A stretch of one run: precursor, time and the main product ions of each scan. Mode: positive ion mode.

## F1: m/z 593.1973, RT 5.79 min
strong (>30%): 188.0705
medium (5-30%): 146.0597 269.0811 205.0970
weak (<5%): 118.0645

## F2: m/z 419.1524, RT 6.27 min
strong (>30%): 137.0594
medium (5-30%): 173.5181 173.4993 376.1667
weak (<5%): 359.5802 92.5072

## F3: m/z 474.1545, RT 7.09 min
strong (>30%): 329.1556 215.1383 179.0330 313.0690 86.0960 312.0672 91.9382 256.0307 220.9145

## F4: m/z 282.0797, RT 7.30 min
strong (>30%): 88.0388
medium (5-30%): 255.8606 275.0734 132.0554

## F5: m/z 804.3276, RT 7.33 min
strong (>30%): 181.0858 209.0807 149.0596
medium (5-30%): 224.1125 193.0858 177.0546 121.0646 206.1016
weak (<5%): 85.0282 209.0574 93.0698

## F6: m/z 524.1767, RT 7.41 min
strong (>30%): 300.1089 216.0876
medium (5-30%): 181.0488 393.1497 240.0869 361.1242 268.0836 242.1865 155.8243

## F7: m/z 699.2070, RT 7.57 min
strong (>30%): 121.0279
medium (5-30%): 269.0807 287.0910 167.0702 431.1345 293.0092
weak (<5%): 246.8153 294.2969 581.3621

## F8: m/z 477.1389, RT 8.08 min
strong (>30%): 315.0865
medium (5-30%): 300.0641
weak (<5%): 124.9853 158.9858

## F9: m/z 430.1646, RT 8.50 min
strong (>30%): 198.0219 160.0060
medium (5-30%): 252.0690 98.0598 182.0268 214.0527
weak (<5%): 270.0800 180.0115

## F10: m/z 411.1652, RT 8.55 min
strong (>30%): 184.0732
medium (5-30%): 204.1102 203.1068 232.1050 86.0961
weak (<5%): 250.1146 124.9999 292.1164 231.1007

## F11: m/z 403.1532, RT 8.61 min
strong (>30%): 198.0218 160.0060
medium (5-30%): 252.0690 214.0531
weak (<5%): 270.0813 180.0110 182.0264

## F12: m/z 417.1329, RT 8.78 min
strong (>30%): 198.0220 160.0062
medium (5-30%): 255.0654 167.0703 252.0687
weak (<5%): 214.0532 182.0268 180.0115 270.0798

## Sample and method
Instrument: Orbitrap Fusion
Study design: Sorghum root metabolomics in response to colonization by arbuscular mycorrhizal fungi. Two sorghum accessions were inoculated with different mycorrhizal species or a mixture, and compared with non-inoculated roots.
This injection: run type: pooled QC; method: HSS T3 reversed-phase LC, positive ESI, Orbitrap Fusion
Data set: Sorghum Root Metabolomics
